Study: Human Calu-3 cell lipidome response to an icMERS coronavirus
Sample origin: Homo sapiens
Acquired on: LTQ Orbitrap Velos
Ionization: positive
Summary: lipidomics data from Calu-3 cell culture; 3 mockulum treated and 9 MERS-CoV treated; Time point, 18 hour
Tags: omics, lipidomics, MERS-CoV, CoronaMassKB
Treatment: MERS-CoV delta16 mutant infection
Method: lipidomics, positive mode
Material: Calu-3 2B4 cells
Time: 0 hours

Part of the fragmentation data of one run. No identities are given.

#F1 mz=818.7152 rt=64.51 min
800.877:111 759.664:27 186.018:34 184.993:168 184.024:999

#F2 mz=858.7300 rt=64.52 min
849.827:38 841.723:23 840.856:292 816.737:31 815.692:999 800.788:28 799.815:71 799.008:62 771.571:39 760.706:24 735.806:108 717.681:238 696.795:40 695.903:30 678.814:29 673.779:158 659.696:91 520.581:27 496.462:74 483.363:25 480.144:28 474.430:348 465.358:34 385.354:72 184.857:22 183.972:158

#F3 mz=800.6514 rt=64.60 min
782.826:28 781.709:24 741.628:132 740.639:442 739.773:36 659.671:156 560.422:21 504.398:44 461.478:25 183.967:999

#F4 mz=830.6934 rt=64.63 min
812.826:25 787.576:41 771.732:49 689.714:249 688.793:30 185.988:61 184.950:214 183.994:999

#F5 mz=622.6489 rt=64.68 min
605.760:263 604.790:999 603.794:302 538.792:67 366.451:61 323.329:39 310.355:57 269.293:63 268.317:78

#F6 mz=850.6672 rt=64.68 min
850.666:298 807.588:39 791.593:993 709.610:105 687.628:54 667.600:224 645.618:331 184.073:999 164.008:70 146.982:216 120.966:27 97.101:27

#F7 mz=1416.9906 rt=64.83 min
1399.301:999 1398.101:405 1374.332:385 1266.931:345 1234.381:177 1204.636:373 1195.705:262 1132.095:182 998.682:253 920.028:261 906.878:340 891.862:188 879.945:442 879.026:227 869.855:500 824.944:155 822.626:237 815.105:304 812.796:170 801.930:186 782.752:646 744.846:189 711.876:448 699.861:224 577.823:212 567.582:209 494.688:200 456.312:164

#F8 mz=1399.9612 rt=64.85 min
1382.281:254 1289.815:229 1283.259:152 915.605:170 904.625:146 878.831:273 865.939:126 852.632:481 851.621:999 850.634:443 849.442:294 834.864:128 833.406:185 824.542:732 823.481:759 822.669:359 821.794:185 803.904:147 797.706:251 777.719:170 776.885:307 576.543:275 575.567:499 573.549:171 551.436:183 549.653:460 548.596:318 547.981:310

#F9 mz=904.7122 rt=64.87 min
887.892:47 886.825:98 885.884:39 846.931:26 845.751:126 844.809:413 843.849:98 822.833:64 817.677:21 763.743:105 721.690:34 720.824:23 592.598:73 552.456:27 520.688:55 185.054:23 184.002:999

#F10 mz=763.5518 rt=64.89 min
746.609:42 745.682:89 744.692:36 703.214:20 665.636:36 664.651:21 639.648:109 622.714:38 621.668:23 617.710:57 578.594:109 407.419:110 389.461:48 322.070:37 186.097:69 185.019:168 183.987:999

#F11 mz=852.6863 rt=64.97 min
793.729:197 792.751:367 791.859:29 711.784:999 711.010:23 425.521:21 184.026:582

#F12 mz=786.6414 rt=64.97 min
474.371:44 423.383:209 420.324:30 395.352:999 392.293:156 376.394:22 367.321:185 364.262:34 321.315:49 313.274:255 303.305:24 294.316:90 184.074:867 149.133:22 135.117:35 125.000:27 123.117:26 121.101:28 111.117:24 109.101:43 97.101:44 95.085:51

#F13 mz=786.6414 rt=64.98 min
768.746:199 645.697:49 474.431:314 448.429:22 423.432:79 420.360:200 395.378:342 392.344:999 367.374:48 364.294:172 313.334:33 294.342:30 184.019:81

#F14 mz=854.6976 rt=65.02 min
836.935:26 795.711:86 794.734:85 713.755:889 712.742:40 711.744:22 655.762:32 184.907:106 183.985:999

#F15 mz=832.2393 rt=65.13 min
429.088:56 418.995:34 415.037:245 400.985:129 359.029:183 355.070:999 344.977:73 341.018:239 326.966:58 299.062:321 285.010:207 281.051:461 266.999:109 239.095:155 225.043:162 221.084:452 207.032:51 186.078:29 185.077:44 184.073:257 167.056:37 149.045:296 147.066:80

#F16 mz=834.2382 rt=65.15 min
417.034:226 416.038:112 415.037:159 361.026:135 359.029:235 357.068:611 356.070:467 355.070:999 343.015:168 342.017:130 341.017:281 301.059:162 300.062:137 299.062:409 286.011:104 285.010:207 283.048:257 282.051:161 281.051:549 266.999:131 239.095:236 225.043:235 223.081:162 222.085:141 221.084:661 184.074:191 149.045:572 147.065:126

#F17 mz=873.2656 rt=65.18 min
855.727:190 854.876:334 830.774:44 829.743:132 828.849:40 826.974:44 817.653:31 814.792:280 813.807:767 812.774:56 812.052:59 785.999:73 772.625:52 771.680:39 731.760:53 688.799:138 687.680:538 619.542:34 599.634:443 591.517:34 576.605:38 492.571:42 488.448:38 309.308:89 275.014:52 186.065:67 185.003:209 183.981:999

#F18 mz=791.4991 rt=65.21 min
774.584:150 773.917:77 772.729:48 693.719:49 667.749:67 650.829:40 649.852:63 645.806:58 606.677:517 605.684:149 435.481:999 417.513:520 321.994:215 185.072:27 184.011:207

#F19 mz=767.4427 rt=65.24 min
750.603:284 749.768:177 748.896:80 723.717:31 711.701:68 710.577:38 708.700:117 707.665:193 706.792:29 669.681:141 668.736:111 647.794:61 646.769:72 643.773:63 642.689:211 626.653:140 625.728:33 621.827:60 620.804:246 498.530:30 393.417:999 375.436:419 340.079:185 184.063:84

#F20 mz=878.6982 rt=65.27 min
819.703:111 818.724:180 737.699:276 695.756:22 592.466:33 183.977:999

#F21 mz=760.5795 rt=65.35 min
742.766:163 741.870:22 619.717:105 448.447:429 420.372:132 397.420:38 392.366:413 369.405:107 364.302:110 341.357:29 313.280:56 184.029:999

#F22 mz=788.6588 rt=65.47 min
770.796:47 769.811:33 647.768:999 450.477:36 449.466:72 448.470:46 396.460:40 395.453:27 394.393:42 393.404:116 392.407:86 184.036:178

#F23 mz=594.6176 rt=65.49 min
577.705:108 576.785:197 536.727:32 323.384:639 295.338:999 267.303:856 239.236:396

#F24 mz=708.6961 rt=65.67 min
652.497:61 616.484:47 593.091:44 551.331:111 488.793:48 407.227:51 360.233:44 327.734:49 318.272:43 265.977:45 264.268:52 262.994:48 186.077:151 185.077:286 184.073:999 110.103:36

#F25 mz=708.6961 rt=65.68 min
691.718:574 690.668:866 676.909:47 673.690:200 665.000:69 663.720:317 663.084:113 655.753:42 653.696:176 652.675:307 651.812:70 650.658:999 648.692:53 637.750:53 632.728:652 621.729:59 620.866:64 595.208:42 590.733:41 582.528:68 563.619:128 409.401:67 365.275:59 354.350:44 341.216:53 283.984:61 185.050:46 184.029:384

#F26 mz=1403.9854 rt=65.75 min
1386.340:324 1385.362:301 1374.401:377 1344.308:457 1343.394:358 1340.375:488 1332.385:218 1219.164:458 1142.972:188 1138.130:171 1076.111:292 1050.055:184 1036.976:179 1023.961:240 996.899:256 879.069:196 855.767:191 820.733:261 812.498:286 796.749:212 777.305:205 766.705:312 759.938:287 683.527:179 625.725:185 615.378:189 577.675:207 576.688:999

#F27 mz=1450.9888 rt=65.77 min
603.534:35 602.523:178 601.520:316 576.507:177 575.504:334 573.488:34 275.973:33 274.970:999 265.253:48 263.237:20 256.959:125 237.222:24 195.003:35 176.993:43 135.117:29 123.117:21 121.101:29 109.101:27 95.085:50

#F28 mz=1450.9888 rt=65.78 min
878.618:24 877.630:95 876.629:253 875.650:997 857.609:43 850.615:225 849.598:999 847.651:97 831.629:42 603.664:40 602.684:97 601.690:395 576.639:89 575.660:380 573.648:37

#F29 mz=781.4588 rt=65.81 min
764.275:215 762.735:23 656.749:30 407.396:999 389.412:420 339.991:181

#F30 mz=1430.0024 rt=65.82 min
1413.707:203 1412.688:222 1412.036:999 1397.101:215 1394.344:240 1260.289:145 1213.245:245 1200.207:212 905.812:568 881.717:123 878.525:346 854.537:249 853.862:643 852.720:691 851.666:865 850.972:294 825.587:367 796.577:147 713.449:128 603.805:347 602.606:348 601.423:123 578.774:373 577.568:364 576.618:352 575.779:395 556.459:241 547.635:133
